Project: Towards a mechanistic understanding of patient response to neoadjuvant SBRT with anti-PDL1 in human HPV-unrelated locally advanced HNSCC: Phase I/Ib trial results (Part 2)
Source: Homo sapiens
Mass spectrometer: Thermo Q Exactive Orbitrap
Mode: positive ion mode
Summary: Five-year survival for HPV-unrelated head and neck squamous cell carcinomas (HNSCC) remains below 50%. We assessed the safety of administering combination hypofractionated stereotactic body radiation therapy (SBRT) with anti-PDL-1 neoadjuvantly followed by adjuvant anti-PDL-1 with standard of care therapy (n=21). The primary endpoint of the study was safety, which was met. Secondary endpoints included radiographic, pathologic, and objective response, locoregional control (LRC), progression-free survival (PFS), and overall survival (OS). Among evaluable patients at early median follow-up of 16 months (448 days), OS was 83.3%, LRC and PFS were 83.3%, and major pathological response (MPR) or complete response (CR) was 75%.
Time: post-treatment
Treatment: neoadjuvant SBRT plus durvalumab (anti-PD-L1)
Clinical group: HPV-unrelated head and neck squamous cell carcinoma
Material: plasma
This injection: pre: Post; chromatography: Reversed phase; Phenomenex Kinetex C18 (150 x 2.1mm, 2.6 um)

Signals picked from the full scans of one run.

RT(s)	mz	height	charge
165	130.086	2.3e3	-
165	522.355	1.6e3	-
165	497.342	1.6e3	-
166	186.981	1.4e4	-
166	333.299	6.3e3	-
166	158.964	5.8e3	-
166	744.587	3.9e3	-
166	401.264	2.5e3	-
166	864.510	2.5e3	-
166	675.543	2.4e4	-
166	454.292	1.9e4	1
166	438.378	1.8e4	-
166	394.352	1.7e4	1
166	355.281	1.6e4	1
166	482.404	1.3e4	1
166	217.979	1.3e4	-
166	174.957	1.2e4	-
166	208.015	1.2e4	-
166	836.614	1.1e4	-
166	443.333	1.0e4	-
166	311.305	9.8e3	-
166	795.608	9.5e3	-
166	157.988	8.2e3	-
166	770.566	7.2e3	-
166	90.507	6.8e3	-
166	763.594	6.0e3	-
166	476.274	4.8e3	-
166	571.460	3.9e3	-
166	817.590	3.3e3	-
166	819.570	3.2e3	-
166	132.957	2.7e3	-
166	759.631	2.5e3	-
166	248.056	2.5e3	-
166	806.061	2.2e3	-
166	115.086	2.1e3	-
166	179.933	2.1e3	-
166	863.512	2.1e3	-
166	890.538	1.7e3	-
166	738.504	1.5e3	-
167	163.133	1.0e4	-
167	175.954	7.2e3	-
167	487.360	3.4e3	-
167	106.000	2.5e3	-
167	151.097	2.1e3	-
167	233.913	1.9e3	-
167	274.274	1.5e3	-
167	90.091	1.4e3	-
167	182.961	1.4e3	-
167	84.064	9.3e4	-
167	131.533	6.8e4	-
167	132.531	3.2e4	-
167	139.915	1.0e4	-
167	132.035	9.2e3	-
167	85.084	8.4e3	-
167	79.990	7.1e3	-
167	96.922	5.5e3	-
167	123.941	5.4e3	-
167	82.065	5.1e3	-
167	122.924	4.9e3	-
167	152.047	4.7e3	-
167	106.950	3.8e3	-
167	125.084	1.5e3	-
168	81.045	7.5e4	1
168	113.071	6.4e4	1
168	337.167	1.5e4	-
168	84.057	1.5e4	-
168	769.592	7.5e3	1
168	796.076	6.4e3	-
168	770.061	4.8e3	-
168	110.071	4.8e3	-
168	531.407	3.8e3	-
168	602.488	2.9e3	-
168	165.113	2.5e3	-
168	87.055	2.5e3	-
168	401.763	2.3e3	-
168	819.068	2.2e3	-
168	333.334	2.1e3	-
168	155.118	1.9e3	-
168	666.602	1.9e3	-
168	880.474	1.8e3	-
168	468.308	1.5e4	1
168	439.381	5.6e3	-
168	490.290	3.4e3	-
168	553.389	3.4e3	-
168	820.581	3.2e3	-
168	784.075	3.1e3	-
168	134.530	2.7e3	-
168	614.777	2.6e3	-
168	326.378	2.4e3	-
168	177.952	2.3e3	-
168	745.622	2.1e3	-
168	209.018	1.9e3	-
168	114.016	1.9e3	-
168	132.102	1.8e3	-
169	172.976	7.5e3	-
169	133.033	3.2e3	-
169	722.553	3.0e3	-
169	400.764	2.4e3	-
170	269.226	1.5e5	1
170	132.957	2.0e3	-
170	758.568	4.8e5	1
170	761.587	1.1e5	-
170	139.988	6.8e4	-
170	480.308	3.7e4	1
170	140.986	1.6e4	-
170	729.590	1.3e4	-
170	502.290	1.1e4	1
170	813.683	1.1e4	-
170	184.073	1.0e4	-
170	700.571	8.3e3	-
170	795.572	6.9e3	-
170	706.537	6.5e3	-
170	176.953	6.1e3	-
170	831.570	6.0e3	-
170	813.612	5.5e3	-
170	799.668	4.3e3	-
170	100.011	4.1e3	-
170	178.990	3.7e3	-
170	231.251	3.0e3	-
170	797.622	2.8e3	-
170	121.023	2.7e3	-
170	482.360	2.6e3	-
170	742.536	2.6e3	-
170	864.519	2.1e3	-
170	192.138	2.0e3	-
170	123.100	1.8e3	-
170	850.553	1.7e3	-
170	142.967	1.5e3	-
171	111.020	9.4e4	-
171	808.583	6.0e4	-
171	785.587	5.8e4	-
171	223.988	3.0e4	-
171	834.599	2.0e4	-
171	794.605	1.9e4	-
171	705.582	1.7e4	-
171	179.093	8.8e3	-
171	111.522	7.9e3	-
171	742.572	7.7e3	-
171	785.649	7.3e3	-
171	792.551	6.7e3	-
171	781.052	6.0e3	-
171	746.568	5.6e3	-
171	820.524	4.3e3	-
171	182.022	3.8e3	-
171	677.549	3.4e3	-
171	98.984	3.3e3	-
171	774.597	3.2e3	-
171	753.053	2.6e3	-
171	815.692	2.6e3	-
171	227.015	2.2e3	-
171	300.633	2.0e3	-
171	141.994	1.7e3	-
171	215.125	1.3e3	-
171	218.978	6.3e3	-
171	172.133	1.4e3	-
172	84.081	1.6e5	-
172	297.290	6.5e4	-
172	112.018	3.8e4	-
172	184.985	3.5e4	-
172	181.014	3.3e4	1
172	185.983	2.6e4	-
172	79.990	8.7e3	-
172	176.143	4.0e3	-
172	148.993	3.9e3	-
172	745.556	3.8e3	-
172	368.425	3.0e3	-
172	858.596	2.8e3	-
172	707.540	2.5e3	-
172	184.069	2.3e3	-
172	153.044	2.2e3	-
172	214.180	1.8e3	-
172	497.342	1.7e3	-
172	760.583	2.5e5	-
172	703.574	1.6e5	1
172	103.955	1.5e5	-
172	544.339	1.3e5	1
172	520.339	9.0e4	1
172	111.519	7.9e4	1
172	566.321	2.9e4	1
172	762.591	2.9e4	-
172	788.615	2.8e4	1
172	809.587	2.5e4	-
172	141.983	2.5e4	-
172	732.553	2.4e4	-
172	215.983	2.3e4	-
172	542.321	2.1e4	1
172	752.557	1.0e4	1
172	830.566	1.0e4	-
172	112.021	8.5e3	-
172	731.604	6.3e3	1
172	796.616	5.6e3	-
172	199.015	4.3e3	-
172	790.571	4.3e3	-
172	408.248	4.2e3	-
172	727.566	3.8e3	-
172	754.061	3.4e3	-
172	690.562	3.3e3	-
172	755.538	2.9e3	-
172	728.557	2.7e3	-
172	119.089	2.4e3	-
